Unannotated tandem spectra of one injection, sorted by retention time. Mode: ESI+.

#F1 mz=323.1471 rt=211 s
125.0940; 49,
127.0762; 38,
141.0525; 40,
163.1070; 36,
178.0694; 50,
181.1279; 41,
183.2154; 36,
193.0829; 37,
196.1001; 47,
205.1238; 60,
220.0399; 41,
221.1886; 36,
236.0932; 49,
247.1832; 46,
250.1205; 36,
284.0608; 40,
296.1823; 42,
299.0906; 55,
304.1311; 49,
305.0992; 45,
321.1658; 40,
323.1466; 100

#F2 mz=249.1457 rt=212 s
101.0606; 22,
129.0785; 19,
131.9948; 21,
133.1072; 22,
141.1493; 25,
161.0974; 25,
161.1680; 7,
165.0908; 18,
167.1046; 27,
186.0570; 25,
191.1403; 14,
200.2136; 23,
216.0711; 22,
219.0885; 17,
227.1082; 35,
230.1291; 32,
231.1193; 27,
233.1395; 10,
239.0807; 28,
249.1463; 100

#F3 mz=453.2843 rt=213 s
109.0631; 23,
118.0844; 23,
130.0447; 21,
137.1022; 32,
145.0541; 19,
159.0801; 23,
167.1046; 24,
185.1227; 21,
243.0965; 21,
245.1417; 23,
251.1433; 23,
279.1568; 22,
295.1589; 21,
330.1138; 30,
335.8380; 20,
376.1392; 19,
377.0921; 27,
398.2461; 24,
417.2603; 22,
423.2551; 23,
451.2623; 76,
453.2794; 100

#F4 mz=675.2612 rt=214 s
151.0383; 83,
151.0566; 27,
153.0947; 26,
163.0779; 23,
164.0834; 29,
181.0505; 100,
185.0767; 25,
219.1385; 27,
257.1392; 25,
257.1679; 24,
278.0784; 27,
287.1516; 24,
291.1980; 26,
313.0936; 46,
314.0942; 35,
343.1025; 41,
351.1862; 31,
366.1855; 26,
409.2426; 40,
422.2250; 24,
523.6664; 31,
527.1615; 31

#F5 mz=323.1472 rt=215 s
97.0659; 20,
125.1096; 16,
143.1046; 14,
161.0595; 14,
191.1101; 16,
191.1321; 15,
194.0952; 20,
197.1147; 17,
205.1522; 17,
209.0774; 21,
225.0339; 14,
237.1451; 18,
239.1268; 19,
269.1867; 14,
272.0646; 15,
279.0937; 17,
305.1408; 15,
306.1800; 17,
307.2105; 17,
313.0992; 20,
321.1728; 16,
323.1439; 100

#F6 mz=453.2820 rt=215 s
151.0453; 24,
163.0385; 24,
164.0707; 22,
183.0727; 26,
184.9956; 22,
213.1124; 24,
263.0801; 20,
297.1889; 22,
301.1328; 21,
323.1010; 23,
348.2163; 27,
377.1577; 21,
390.7559; 22,
391.2119; 24,
421.1147; 25,
430.2157; 21,
433.2476; 33,
434.2454; 21,
451.0372; 25,
451.2397; 43,
451.2465; 76,
453.2837; 100

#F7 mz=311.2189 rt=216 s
93.0712; 61,
111.0778; 73,
144.1123; 46,
145.0637; 59,
146.1047; 48,
153.0874; 51,
179.1082; 59,
191.1019; 44,
195.1074; 43,
211.0742; 44,
225.0040; 52,
233.1941; 61,
238.0674; 50,
239.0852; 59,
251.1023; 44,
267.1727; 88,
267.1976; 45,
273.1839; 52,
291.2007; 43,
293.1378; 47,
294.2114; 48,
295.1909; 100

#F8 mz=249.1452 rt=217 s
77.0393; 83,
109.0631; 79,
133.0980; 63,
167.1097; 53,
172.0985; 84,
175.0712; 55,
205.0497; 63,
225.8696; 8,
231.0981; 53,
239.1083; 100

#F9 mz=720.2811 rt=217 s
140.0438; 60,
142.0932; 51,
181.0515; 100,
199.0760; 56,
218.0832; 48,
219.1061; 61,
233.0830; 56,
261.0687; 53,
325.0922; 48,
332.1612; 55,
344.1292; 50,
357.1387; 54,
379.2763; 46,
393.2039; 52,
403.1805; 46,
415.2930; 46,
417.1546; 48,
434.2536; 46,
438.2521; 51,
445.1332; 52,
461.2779; 52,
560.2121; 48

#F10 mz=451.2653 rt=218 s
95.0871; 45,
119.1540; 42,
121.0231; 42,
143.0950; 64,
159.9035; 62,
245.1377; 58,
249.1215; 41,
280.1141; 44,
285.1472; 53,
293.2165; 41,
299.0973; 53,
319.1967; 49,
328.1049; 49,
334.1625; 42,
382.1116; 48,
397.1813; 51,
405.1587; 43,
433.2101; 58,
433.2583; 60,
435.2639; 49,
449.2496; 89,
451.2686; 100

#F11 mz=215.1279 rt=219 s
93.0693; 32,
95.0848; 84,
97.0659; 37,
105.0726; 100,
109.1057; 48,
110.8914; 30,
127.1142; 26,
135.1238; 46,
137.0929; 9,
145.0301; 38,
151.0769; 84,
152.0829; 28,
155.1038; 64,
184.0746; 41,
187.0915; 44,
197.0755; 28,
197.1203; 51,
199.1320; 25,
212.0977; 43,
215.1293; 68

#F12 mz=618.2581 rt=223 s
105.0705; 12,
133.0681; 12,
136.1031; 12,
190.1274; 12,
195.1018; 13,
199.0731; 17,
235.0982; 11,
243.1459; 11,
254.1798; 14,
265.1411; 18,
315.0895; 14,
317.1112; 13,
335.0950; 30,
339.1355; 15,
349.1664; 13,
405.2186; 13,
405.7029; 11,
452.1057; 13,
465.6687; 13,
469.1586; 12,
585.3406; 14,
618.2603; 100

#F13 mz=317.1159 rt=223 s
83.0481; 21,
99.0482; 22,
105.0359; 23,
107.0496; 40,
143.0212; 22,
145.1139; 23,
146.0229; 34,
183.0389; 23,
183.1399; 24,
185.0441; 32,
208.0524; 22,
225.0963; 23,
226.1145; 26,
231.0164; 25,
260.0994; 28,
263.1993; 25,
265.1476; 25,
274.0880; 24,
280.1639; 26,
281.1350; 23,
293.0394; 23,
317.1162; 100

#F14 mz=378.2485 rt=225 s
83.0500; 54,
95.0843; 62,
99.0859; 62,
129.0898; 57,
151.1089; 67,
161.0810; 94,
199.0929; 61,
203.1289; 60,
204.0660; 74,
209.1062; 58,
215.1050; 72,
217.1005; 81,
217.1400; 57,
217.1654; 64,
226.1596; 58,
263.1229; 100,
277.1742; 64,
331.2128; 58,
333.2166; 54,
343.2130; 89,
359.2035; 100,
363.1789; 73

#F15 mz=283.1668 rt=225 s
88.1143; 56,
101.0630; 59,
107.0463; 100,
119.0846; 50,
126.9687; 49,
133.0980; 50,
134.0745; 51,
157.1205; 38,
168.9807; 32,
177.1131; 29,
177.1343; 55,
178.0748; 50,
213.2663; 58,
223.0849; 56,
242.0655; 19,
249.1531; 28,
252.0988; 49,
265.1382; 42,
265.1776; 35,
266.1843; 41,
267.1099; 24,
267.1684; 38

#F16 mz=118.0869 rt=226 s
113.9626; 21,
118.0871; 100

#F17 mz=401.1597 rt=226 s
111.0862; 41,
156.0309; 36,
166.0987; 36,
185.1227; 36,
215.0292; 37,
219.0826; 36,
239.1484; 53,
271.1342; 34,
281.1700; 34,
303.1942; 39,
309.1054; 40,
323.1248; 69,
329.1970; 36,
330.1136; 55,
365.0945; 36,
365.1911; 40,
365.2360; 66,
368.1257; 56,
368.2197; 37,
383.1433; 44,
386.2147; 39,
399.2017; 100

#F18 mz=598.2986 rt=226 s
137.0836; 18,
151.0453; 21,
160.0821; 25,
167.0672; 23,
167.1380; 18,
175.1107; 25,
177.0046; 17,
184.0741; 100,
237.0992; 18,
249.1035; 18,
261.1073; 24,
281.1333; 18,
335.0843; 19,
341.0972; 19,
361.1586; 20,
367.2514; 18,
371.2357; 22,
386.2303; 19,
416.1606; 18,
445.1165; 19,
515.7357; 18,
598.2971; 85

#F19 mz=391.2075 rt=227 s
83.0518; 21,
149.0252; 23,
151.0942; 21,
163.0766; 21,
167.1063; 24,
179.1082; 26,
193.1603; 24,
217.1449; 22,
227.1297; 32,
234.0936; 26,
257.0978; 22,
258.1348; 24,
271.0883; 21,
283.1133; 24,
285.0735; 21,
297.1238; 21,
317.1752; 26,
355.1205; 21,
373.1898; 24,
389.1925; 36,
389.2379; 48,
391.2076; 100

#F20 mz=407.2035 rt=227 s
120.0606; 23,
121.1019; 20,
150.1062; 19,
151.0795; 26,
155.0268; 20,
159.0977; 18,
161.0570; 17,
183.0647; 18,
184.1098; 17,
186.1194; 18,
213.9403; 18,
217.1507; 24,
223.0373; 17,
228.1340; 18,
251.1252; 81,
277.1411; 17,
291.1234; 17,
353.1004; 21,
373.1934; 21,
377.1269; 21,
405.1629; 17,
407.2026; 100

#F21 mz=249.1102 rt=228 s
113.9668; 20,
149.1068; 15,
175.0660; 23,
185.0848; 15,
189.0545; 25,
189.1256; 17,
197.1370; 20,
205.1522; 21,
207.0615; 12,
242.0871; 19,
249.1118; 100

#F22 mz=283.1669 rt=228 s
97.0992; 31,
107.0489; 100,
108.0513; 55,
135.0800; 31,
139.0411; 36,
147.0771; 22,
149.0194; 30,
183.1104; 32,
189.1285; 23,
190.1302; 33,
207.1044; 25,
210.0933; 35,
211.0915; 31,
224.0746; 26,
229.0326; 25,
237.1114; 23,
239.1505; 36,
243.1058; 25,
246.1217; 24,
249.1656; 32,
265.0798; 20,
267.1543; 44

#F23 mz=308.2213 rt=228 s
125.0984; 8,
133.0980; 9,
146.1071; 10,
151.0355; 8,
163.1146; 11,
169.0426; 9,
181.0823; 10,
214.0915; 9,
215.1428; 12,
226.2223; 11,
227.1711; 14,
233.1789; 11,
238.0766; 9,
245.1745; 12,
249.1080; 10,
255.1380; 9,
257.0659; 11,
262.2174; 22,
271.1636; 10,
290.2056; 18,
290.9131; 10,
308.2239; 100

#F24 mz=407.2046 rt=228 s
82.0403; 23,
111.0715; 18,
163.0800; 24,
163.1121; 18,
165.0935; 18,
181.0930; 18,
207.0987; 19,
218.1420; 18,
233.0788; 23,
241.1384; 20,
245.1340; 18,
247.1301; 20,
249.1099; 19,
251.1271; 20,
299.0046; 19,
325.3310; 22,
343.0753; 19,
373.1904; 24,
389.1984; 36,
404.2950; 21,
405.1919; 25,
407.2050; 100

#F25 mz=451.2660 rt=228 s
123.0810; 18,
125.0984; 22,
127.1076; 17,
141.0927; 22,
143.1093; 22,
153.0554; 18,
155.0936; 19,
176.1408; 17,
177.0892; 19,
178.1172; 17,
203.0732; 21,
227.1232; 21,
251.1275; 39,
283.1534; 17,
296.1548; 18,
306.1765; 22,
309.1669; 18,
355.1391; 21,
417.2318; 23,
435.2404; 17,
449.2555; 37,
451.2626; 100

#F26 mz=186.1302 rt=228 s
75.0234; 33,
85.0676; 67,
111.0632; 37,
121.0997; 55,
123.0810; 49,
125.0028; 39,
127.0941; 35,
149.9844; 30,
153.0505; 39,
161.9665; 49,
163.1139; 100,
164.1114; 64,
165.1112; 41,
167.1123; 42,
171.1011; 50,
182.1298; 28

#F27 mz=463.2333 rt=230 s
77.9406; 65,
107.0502; 46,
165.0729; 49,
171.1025; 53,
181.1251; 51,
189.1064; 46,
189.1283; 49,
189.9905; 49,
193.0856; 46,
218.0979; 51,
227.1273; 50,
230.1013; 55,
245.1357; 49,
255.1221; 50,
283.1747; 67,
307.1670; 60,
348.1643; 46,
368.1319; 50,
425.2491; 46,
446.2496; 60,
461.2632; 49,
463.2355; 100

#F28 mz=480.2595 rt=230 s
107.0555; 53,
123.0413; 39,
145.0684; 43,
151.0697; 43,
177.1104; 51,
189.1638; 40,
193.0829; 44,
198.0675; 39,
211.1002; 41,
231.1223; 42,
237.1450; 44,
265.1413; 39,
265.1898; 40,
283.1679; 61,
284.1718; 100,
285.1708; 57,
286.1337; 38,
305.2484; 55,
443.2211; 53,
443.2604; 43,
477.3323; 47,
478.1970; 39

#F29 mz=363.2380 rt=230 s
97.0640; 62,
107.0842; 75,
111.1009; 95,
124.0445; 73,
130.0901; 65,
134.0515; 100,
142.9928; 62,
149.0461; 72,
161.0934; 81,
163.0740; 92,
205.1266; 70,
210.1106; 67,
217.1404; 78,
218.1449; 61,
264.1161; 62,
281.1752; 62,
303.1542; 61,
326.0951; 63,
327.2190; 90,
328.1734; 63,
345.2321; 66,
347.2747; 63

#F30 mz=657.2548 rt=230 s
181.0497; 100,
182.0538; 22,
189.0572; 9,
199.0609; 14,
253.1477; 10,
265.1606; 8,
289.0816; 9,
297.1457; 9,
306.1851; 10,
321.1446; 8,
325.0942; 13,
340.1614; 9,
343.1021; 27,
343.1513; 8,
344.1114; 10,
400.9163; 9,
420.1768; 10,
454.7176; 10,
551.7839; 9,
565.1397; 12,
622.8712; 9,
654.4015; 10

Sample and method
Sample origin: Homo sapiens
Mass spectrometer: maXis
Clinical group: healthy
Method: C18 reverse phase, ESI positive, maXis
Material: skin swab
Extract: ethanol-water (1:1)
Data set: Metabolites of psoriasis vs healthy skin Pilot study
